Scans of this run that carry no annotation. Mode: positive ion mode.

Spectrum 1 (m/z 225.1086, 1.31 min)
{[159.958, 18];[161.975, 8];[164.104, 18];[167.072, 5];[172.947, 21];[179.059, 14];[197.147, 28];[206.072, 9];[206.107, 14];[207.182, 15];[209.194, 20];[219.057, 29];[225.111, 100]}

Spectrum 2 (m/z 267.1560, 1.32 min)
{[139.105, 16];[159.064, 34];[186.955, 13];[189.126, 28];[197.011, 23];[225.137, 20];[227.032, 23];[229.042, 27];[231.084, 15];[231.133, 16];[233.169, 39];[239.080, 15];[243.033, 17];[247.041, 19];[249.258, 25];[250.165, 18];[265.146, 23];[267.152, 100]}

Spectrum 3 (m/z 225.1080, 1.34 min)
{[111.056, 14];[135.075, 12];[149.134, 12];[167.107, 14];[197.767, 6];[209.137, 13];[225.109, 100]}

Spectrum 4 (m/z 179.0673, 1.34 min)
{[97.095, 23];[105.022, 26];[133.016, 20];[169.072, 34];[179.065, 100]}

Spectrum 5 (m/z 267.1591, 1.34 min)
{[112.091, 84];[131.978, 62];[165.017, 58];[183.097, 81];[205.155, 100];[215.016, 59];[233.195, 58];[239.153, 64];[246.055, 55];[248.233, 59];[251.062, 63];[263.060, 60]}

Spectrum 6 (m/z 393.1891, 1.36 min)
{[137.049, 7];[167.046, 11];[183.094, 6];[196.047, 8];[231.078, 5];[232.985, 6];[233.023, 7];[233.077, 100];[234.081, 12];[235.153, 6];[251.023, 7];[283.025, 5];[309.144, 6];[344.924, 6];[345.172, 11];[376.076, 5];[391.183, 6];[391.261, 10]}

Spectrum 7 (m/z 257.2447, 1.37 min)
{[103.070, 10];[131.083, 12];[139.103, 12];[142.057, 12];[159.032, 10];[160.995, 9];[163.059, 10];[163.081, 38];[176.162, 9];[197.069, 10];[214.979, 6];[220.218, 8];[233.026, 9];[238.147, 11];[239.089, 7];[239.132, 13];[247.092, 10];[257.247, 100]}

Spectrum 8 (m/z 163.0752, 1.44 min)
{[105.017, 17];[105.035, 16];[116.950, 8];[153.958, 10];[163.073, 100]}

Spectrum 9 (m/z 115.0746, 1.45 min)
{[97.063, 11];[115.075, 100]}

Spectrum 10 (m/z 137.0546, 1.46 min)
{[105.064, 16];[119.088, 12];[135.083, 8];[137.056, 100]}

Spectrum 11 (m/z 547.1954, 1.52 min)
{[233.081, 19];[337.102, 100];[338.107, 26]}

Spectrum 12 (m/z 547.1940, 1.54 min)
{[233.078, 12];[337.104, 100];[338.100, 15]}

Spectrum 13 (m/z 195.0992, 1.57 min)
{[137.053, 12];[149.052, 12];[195.097, 100]}

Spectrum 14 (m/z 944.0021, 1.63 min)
{[109.942, 4];[223.082, 9];[294.129, 8];[337.091, 7];[345.233, 11];[383.099, 10];[387.803, 7];[411.131, 6];[509.900, 3];[534.979, 10];[536.871, 6];[605.943, 13];[724.818, 8];[782.850, 6];[783.102, 6];[864.381, 7];[902.903, 11];[943.997, 100]}

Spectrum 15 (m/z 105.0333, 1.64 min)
{[105.037, 100];[105.062, 10]}

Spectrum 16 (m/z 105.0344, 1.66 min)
{[104.110, 13];[105.003, 29];[105.036, 100];[105.455, 4]}

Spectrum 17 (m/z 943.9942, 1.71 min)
{[197.105, 9];[225.103, 12];[239.072, 6];[309.019, 6];[336.915, 9];[353.966, 6];[396.078, 8];[450.872, 6];[480.901, 6];[525.915, 5];[541.061, 6];[590.149, 9];[622.884, 5];[633.984, 7];[667.061, 5];[770.260, 4];[905.319, 11];[943.995, 100]}

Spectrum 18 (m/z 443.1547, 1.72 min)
{[113.049, 8];[155.078, 15];[161.137, 8];[199.032, 11];[233.078, 100];[234.083, 19];[241.106, 7];[247.042, 9];[247.247, 10];[261.098, 8];[267.154, 7];[269.061, 7];[269.140, 13];[301.081, 10];[305.095, 11];[405.024, 7];[425.074, 8];[441.324, 6]}

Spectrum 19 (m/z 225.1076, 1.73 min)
{[119.087, 14];[121.016, 17];[135.082, 12];[165.085, 6];[192.059, 8];[203.004, 9];[223.096, 16];[225.105, 100]}

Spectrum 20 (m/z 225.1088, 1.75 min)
{[99.041, 19];[105.029, 9];[114.066, 9];[158.990, 9];[181.080, 8];[189.002, 5];[189.080, 14];[191.146, 4];[205.041, 13];[209.140, 14];[225.110, 100]}

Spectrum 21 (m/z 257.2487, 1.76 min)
{[93.068, 9];[97.100, 9];[117.096, 14];[133.086, 14];[145.101, 11];[155.072, 11];[163.079, 27];[175.078, 9];[177.115, 9];[187.167, 14];[215.013, 11];[224.090, 9];[229.041, 9];[239.150, 100];[241.003, 14];[241.151, 17];[247.085, 13];[257.249, 50]}

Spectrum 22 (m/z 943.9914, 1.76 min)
{[209.074, 11];[292.016, 8];[312.022, 5];[337.119, 6];[388.973, 6];[391.065, 8];[473.933, 13];[504.903, 6];[520.893, 6];[533.028, 6];[534.961, 5];[543.149, 10];[617.036, 9];[662.271, 7];[677.908, 8];[734.251, 8];[800.993, 5];[943.979, 100]}

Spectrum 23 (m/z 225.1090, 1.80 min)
{[164.078, 10];[165.052, 11];[170.972, 12];[181.081, 7];[191.081, 12];[193.056, 9];[206.118, 7];[209.075, 18];[225.109, 100]}

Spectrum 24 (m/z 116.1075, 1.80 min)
{[115.076, 15];[116.075, 36];[116.105, 100]}

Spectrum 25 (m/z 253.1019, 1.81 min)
{[113.059, 15];[123.097, 13];[129.028, 12];[135.082, 15];[164.111, 18];[170.993, 12];[202.039, 16];[202.905, 17];[215.026, 21];[219.016, 8];[228.020, 16];[229.054, 13];[237.229, 25];[243.078, 12];[247.084, 11];[249.051, 11];[251.026, 16];[253.106, 100]}

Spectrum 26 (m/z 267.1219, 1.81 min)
{[94.069, 93];[107.056, 74];[137.050, 87];[137.135, 91];[179.010, 52];[183.063, 39];[183.166, 94];[187.110, 48];[190.988, 100];[196.078, 59];[215.147, 58];[221.015, 67];[225.048, 33];[245.033, 59];[251.086, 57];[265.000, 81];[265.211, 46];[265.235, 77]}

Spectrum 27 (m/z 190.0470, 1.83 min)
{[85.069, 8];[162.054, 53];[167.966, 7];[171.069, 9];[172.019, 7];[173.076, 13];[190.047, 100]}

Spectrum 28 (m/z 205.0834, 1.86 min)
{[105.027, 13];[123.082, 19];[136.954, 13];[142.096, 11];[167.119, 7];[186.112, 14];[205.080, 100]}

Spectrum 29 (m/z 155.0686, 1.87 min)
{[81.088, 7];[109.078, 20];[109.103, 25];[109.893, 7];[115.073, 19];[155.068, 100]}

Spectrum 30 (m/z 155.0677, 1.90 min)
{[96.048, 16];[96.081, 19];[97.064, 19];[99.048, 13];[109.097, 51];[111.075, 24];[127.069, 33];[155.068, 100]}

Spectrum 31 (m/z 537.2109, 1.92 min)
{[225.102, 13];[337.103, 100];[338.107, 14];[365.139, 4]}

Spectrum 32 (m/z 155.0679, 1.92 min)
{[83.088, 16];[93.072, 23];[95.088, 22];[119.085, 25];[124.049, 18];[129.995, 17];[137.059, 26];[155.066, 100]}

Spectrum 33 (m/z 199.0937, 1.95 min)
{[95.076, 28];[96.038, 18];[99.040, 34];[101.061, 32];[105.037, 70];[123.081, 37];[140.046, 14];[153.077, 32];[155.066, 16];[163.076, 19];[165.087, 19];[166.052, 8];[181.010, 22];[181.089, 74];[181.130, 66];[183.099, 100];[197.012, 23]}

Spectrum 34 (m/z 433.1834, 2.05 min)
{[105.985, 13];[159.071, 13];[181.089, 13];[183.096, 13];[190.151, 18];[208.143, 15];[221.082, 25];[223.093, 19];[225.108, 31];[233.059, 49];[233.082, 100];[234.079, 20];[271.110, 15];[276.043, 16];[285.067, 16];[304.070, 17];[307.013, 14];[405.125, 13]}

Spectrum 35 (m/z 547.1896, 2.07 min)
{[202.142, 10];[233.079, 19];[303.086, 8];[337.051, 9];[337.103, 100];[338.111, 18];[339.097, 4];[435.108, 5]}

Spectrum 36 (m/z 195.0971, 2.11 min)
{[98.968, 7];[99.065, 5];[111.038, 10];[159.043, 4];[177.097, 14];[195.097, 100]}

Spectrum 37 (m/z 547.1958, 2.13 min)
{[149.057, 5];[233.080, 15];[261.052, 5];[303.084, 9];[337.104, 100];[338.073, 6];[338.110, 23]}

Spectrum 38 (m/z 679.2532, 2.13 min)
{[337.107, 64];[338.099, 16];[339.110, 5];[365.070, 11];[365.130, 100];[366.136, 35];[367.134, 6];[417.074, 5]}

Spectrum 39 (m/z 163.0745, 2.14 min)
{[105.034, 49];[163.076, 100]}

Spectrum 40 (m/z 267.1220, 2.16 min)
{[95.084, 19];[147.022, 14];[155.976, 14];[163.084, 15];[163.117, 15];[170.136, 20];[191.081, 17];[205.081, 21];[215.057, 22];[221.068, 45];[223.052, 14];[225.095, 19];[232.950, 18];[245.038, 19];[250.102, 22];[265.109, 15];[265.255, 18];[267.120, 100]}

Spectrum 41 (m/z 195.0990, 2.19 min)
{[95.075, 6];[108.022, 6];[121.105, 5];[125.053, 6];[149.097, 4];[151.036, 7];[151.078, 8];[154.084, 8];[166.058, 5];[167.103, 9];[177.062, 6];[177.091, 5];[179.072, 14];[189.046, 5];[195.098, 100]}

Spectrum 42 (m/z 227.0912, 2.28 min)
{[103.070, 25];[109.068, 29];[127.101, 23];[145.104, 25];[147.082, 31];[149.058, 94];[167.074, 100];[178.064, 28];[181.080, 48];[193.116, 24];[195.061, 35];[199.087, 27];[201.038, 26];[208.100, 33];[208.131, 24];[209.079, 81];[209.114, 33];[211.096, 72]}

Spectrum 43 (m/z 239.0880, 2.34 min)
{[99.046, 5];[105.032, 7];[163.043, 5];[163.072, 12];[164.041, 4];[167.107, 6];[174.932, 5];[175.084, 4];[179.104, 3];[187.124, 5];[200.965, 3];[203.107, 4];[205.081, 4];[220.141, 4];[221.136, 4];[222.072, 3];[223.028, 3];[239.087, 100]}

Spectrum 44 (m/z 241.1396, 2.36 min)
{[111.004, 5];[119.085, 6];[125.094, 5];[126.059, 5];[137.092, 6];[164.081, 5];[167.083, 6];[171.022, 5];[171.059, 5];[171.099, 5];[179.107, 5];[195.145, 5];[201.052, 7];[205.085, 6];[223.130, 9];[225.120, 7];[225.150, 16];[241.140, 100]}

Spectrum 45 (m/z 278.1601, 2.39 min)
{[90.046, 24];[98.106, 25];[109.099, 27];[118.038, 35];[118.055, 37];[131.069, 25];[163.051, 20];[173.110, 24];[177.130, 21];[182.123, 20];[182.148, 19];[221.062, 26];[243.116, 28];[243.150, 25];[259.066, 20];[260.139, 27];[261.144, 25];[276.188, 100]}

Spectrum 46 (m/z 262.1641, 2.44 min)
{[102.057, 9];[123.071, 5];[151.007, 4];[151.081, 4];[167.066, 4];[169.065, 5];[171.052, 4];[182.119, 8];[183.123, 5];[201.128, 6];[218.134, 5];[221.069, 4];[226.135, 5];[243.094, 16];[243.122, 19];[244.124, 5];[245.119, 8];[262.160, 100]}

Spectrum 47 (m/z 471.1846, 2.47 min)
{[170.951, 12];[189.052, 10];[193.052, 11];[211.148, 10];[233.085, 15];[246.055, 10];[251.123, 13];[261.060, 10];[261.111, 31];[273.071, 10];[275.105, 10];[277.100, 11];[283.154, 30];[284.089, 11];[298.089, 11];[299.121, 14];[305.087, 16];[471.185, 100]}

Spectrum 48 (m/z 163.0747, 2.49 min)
{[105.029, 40];[115.012, 18];[163.071, 100]}

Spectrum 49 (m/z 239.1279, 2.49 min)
{[95.088, 10];[99.042, 10];[105.033, 20];[114.037, 14];[117.072, 11];[121.038, 11];[161.099, 10];[163.077, 65];[163.110, 14];[164.080, 13];[165.090, 20];[178.137, 9];[181.047, 10];[205.131, 10];[208.040, 12];[221.159, 19];[237.154, 13];[239.125, 100]}

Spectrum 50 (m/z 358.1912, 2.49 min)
{[99.044, 11];[105.039, 11];[163.069, 100];[169.047, 19];[172.057, 78];[173.068, 20];[173.120, 12];[177.087, 16];[183.083, 10];[185.131, 11];[268.163, 12];[307.176, 10];[309.226, 10];[312.177, 20];[322.167, 10];[340.214, 13];[341.114, 12];[356.174, 11]}

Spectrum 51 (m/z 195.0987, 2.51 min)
{[113.055, 8];[120.080, 11];[121.080, 2];[129.058, 7];[131.087, 10];[135.056, 9];[169.107, 12];[176.101, 11];[177.095, 9];[179.070, 5];[195.096, 100]}

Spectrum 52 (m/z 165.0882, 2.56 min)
{[105.037, 11];[106.034, 9];[108.053, 13];[132.051, 11];[147.070, 11];[165.085, 100]}

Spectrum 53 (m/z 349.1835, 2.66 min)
{[97.099, 21];[111.072, 24];[136.093, 20];[157.070, 21];[163.063, 28];[165.130, 21];[175.036, 38];[175.095, 100];[176.102, 26];[187.081, 22];[193.065, 25];[201.083, 30];[246.099, 24];[269.105, 29];[285.121, 20];[347.070, 21];[347.132, 20];[347.164, 38]}

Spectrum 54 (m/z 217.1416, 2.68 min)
{[95.086, 7];[97.058, 8];[97.098, 16];[98.082, 7];[120.056, 7];[123.113, 10];[125.098, 20];[131.085, 6];[143.109, 10];[157.987, 6];[163.106, 8];[165.074, 9];[181.074, 6];[185.113, 8];[197.023, 7];[199.105, 8];[199.124, 6];[217.138, 100]}

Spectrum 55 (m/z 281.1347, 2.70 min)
{[85.102, 5];[93.069, 8];[111.119, 5];[133.088, 5];[143.102, 6];[146.063, 5];[155.001, 6];[166.095, 5];[232.130, 5];[235.101, 5];[263.128, 6];[265.106, 6];[265.138, 5];[265.231, 6];[265.258, 5];[275.116, 5];[279.120, 10];[281.135, 100]}

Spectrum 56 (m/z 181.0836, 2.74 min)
{[95.048, 5];[97.066, 6];[103.071, 5];[107.064, 5];[111.968, 4];[122.059, 8];[123.040, 5];[135.114, 5];[136.069, 6];[155.044, 5];[159.803, 1];[163.079, 2];[164.067, 4];[169.052, 6];[171.056, 4];[175.990, 3];[181.081, 100]}

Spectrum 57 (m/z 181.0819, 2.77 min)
{[83.050, 4];[95.035, 4];[97.057, 4];[98.978, 3];[99.050, 4];[118.939, 4];[135.056, 4];[135.082, 5];[139.018, 5];[145.108, 4];[152.113, 3];[153.109, 3];[162.127, 6];[165.093, 10];[167.098, 3];[171.068, 6];[179.005, 3];[181.080, 100]}

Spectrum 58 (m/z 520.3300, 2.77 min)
{[89.058, 17];[133.084, 9];[177.104, 22];[178.111, 9];[221.129, 9];[261.107, 10];[265.107, 15];[267.129, 9];[267.162, 11];[281.133, 29];[283.174, 9];[337.108, 9];[365.133, 10];[503.301, 70];[504.313, 26];[517.211, 8];[518.221, 12];[520.324, 100]}

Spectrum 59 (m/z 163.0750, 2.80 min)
{[105.008, 20];[105.034, 16];[105.063, 11];[107.088, 13];[131.042, 20];[147.080, 15];[163.073, 100]}

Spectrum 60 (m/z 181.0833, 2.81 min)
{[95.086, 8];[98.033, 7];[103.057, 8];[108.052, 5];[113.962, 7];[121.092, 8];[122.100, 4];[123.073, 6];[127.107, 5];[141.937, 5];[141.960, 8];[157.974, 9];[159.964, 9];[164.063, 4];[164.108, 9];[165.085, 22];[171.067, 11];[181.083, 100]}

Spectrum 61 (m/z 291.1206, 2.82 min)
{[86.095, 6];[97.100, 7];[113.093, 7];[159.086, 6];[162.103, 5];[162.119, 6];[168.109, 6];[173.094, 6];[228.007, 7];[237.136, 7];[239.088, 6];[239.166, 10];[257.075, 6];[257.137, 5];[257.180, 7];[261.004, 5];[275.140, 7];[291.119, 100]}

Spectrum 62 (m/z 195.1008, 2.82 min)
{[99.049, 12];[101.028, 17];[109.061, 14];[121.071, 11];[135.087, 5];[142.073, 12];[149.104, 24];[150.098, 14];[159.068, 15];[161.074, 20];[168.101, 14];[177.045, 15];[177.096, 20];[177.136, 15];[179.068, 12];[179.094, 23];[179.109, 18];[195.098, 100]}

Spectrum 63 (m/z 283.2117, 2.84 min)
{[99.041, 6];[112.087, 55];[123.040, 32];[125.129, 10];[163.121, 7];[163.148, 11];[167.066, 18];[183.100, 8];[209.119, 7];[223.138, 7];[225.113, 10];[247.180, 8];[265.102, 8];[265.143, 26];[265.257, 9];[267.147, 6];[281.135, 12];[283.209, 100]}

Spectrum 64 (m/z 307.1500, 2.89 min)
{[105.068, 7];[189.116, 5];[209.059, 6];[220.132, 5];[229.068, 5];[249.098, 5];[249.167, 5];[252.985, 5];[271.079, 6];[272.159, 6];[274.180, 6];[287.098, 6];[289.125, 14];[289.178, 6];[299.030, 8];[305.141, 5];[305.238, 7];[307.152, 100]}

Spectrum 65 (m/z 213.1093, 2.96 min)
{[85.059, 12];[91.062, 11];[95.087, 11];[106.035, 10];[113.060, 14];[125.088, 9];[128.083, 11];[139.066, 8];[150.078, 15];[161.991, 8];[163.050, 10];[163.072, 8];[166.129, 9];[167.071, 10];[167.102, 24];[179.069, 10];[195.104, 27];[213.110, 100]}

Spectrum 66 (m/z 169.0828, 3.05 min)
{[95.047, 20];[98.057, 13];[105.070, 5];[109.101, 32];[110.064, 20];[113.963, 16];[123.072, 4];[127.072, 30];[139.026, 20];[151.057, 24];[151.111, 16];[159.056, 25];[169.081, 100]}

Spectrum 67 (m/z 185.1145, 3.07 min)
{[94.076, 4];[97.065, 8];[99.083, 9];[107.062, 6];[121.102, 10];[126.100, 5];[143.104, 5];[149.096, 6];[149.128, 5];[150.140, 5];[153.056, 3];[167.108, 5];[167.141, 7];[168.109, 5];[168.132, 4];[169.074, 9];[181.946, 3];[185.113, 100]}

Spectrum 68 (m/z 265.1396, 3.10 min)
{[95.046, 1];[97.062, 1];[109.104, 2];[135.118, 1];[147.063, 2];[153.084, 2];[161.104, 2];[190.055, 2];[205.077, 2];[207.102, 2];[209.112, 4];[229.145, 4];[247.135, 2];[248.143, 1];[249.127, 4];[249.153, 2];[263.119, 3];[265.139, 100]}

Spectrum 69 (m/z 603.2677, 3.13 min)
{[209.050, 5];[227.055, 17];[245.068, 19];[255.094, 5];[263.079, 22];[305.132, 4];[365.132, 7];[415.162, 100];[416.117, 4];[416.168, 11];[417.176, 5];[433.185, 5]}

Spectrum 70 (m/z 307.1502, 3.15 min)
{[107.052, 2];[162.070, 3];[175.103, 2];[201.023, 2];[206.862, 2];[213.117, 2];[217.129, 3];[227.058, 2];[232.035, 2];[252.106, 2];[271.145, 2];[271.187, 2];[286.089, 2];[289.131, 2];[291.161, 3];[294.043, 2];[305.134, 8];[307.150, 100]}

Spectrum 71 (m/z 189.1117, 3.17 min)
{[87.089, 36];[91.057, 28];[97.098, 45];[99.080, 100];[101.026, 43];[107.047, 71];[126.096, 34];[135.081, 27];[136.993, 17];[147.076, 33];[167.966, 39];[171.098, 97];[172.168, 22];[173.087, 31];[173.142, 42]}

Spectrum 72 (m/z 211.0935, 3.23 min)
{[95.046, 5];[99.046, 5];[105.037, 12];[135.081, 8];[149.060, 100];[149.099, 5];[150.062, 7];[175.069, 5];[193.091, 9];[193.119, 8];[209.114, 4];[211.092, 100]}

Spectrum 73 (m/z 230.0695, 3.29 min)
{[105.033, 100];[106.037, 13];[107.027, 7];[149.036, 9];[149.062, 24];[150.034, 6];[150.062, 34];[160.989, 13];[163.026, 11];[179.001, 13];[181.033, 8];[197.012, 34];[207.048, 7];[212.099, 31];[213.097, 13];[215.021, 61];[225.066, 15];[230.068, 60]}

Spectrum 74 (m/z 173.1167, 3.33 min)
{[91.056, 3];[95.086, 4];[97.048, 3];[100.082, 2];[105.030, 2];[109.100, 43];[110.108, 5];[113.100, 5];[120.090, 3];[127.068, 3];[137.078, 7];[137.094, 3];[155.110, 20];[156.042, 3];[156.093, 5];[156.110, 5];[173.115, 100]}

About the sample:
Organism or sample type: Homo sapiens
Mass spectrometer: maXis
Sample: extract: 80% methanol; method: reverse phase C18, positive ESI, maXis II; clinical group: deceased; material: skin swab; treatment: decomposition of donor body outdoors
Project: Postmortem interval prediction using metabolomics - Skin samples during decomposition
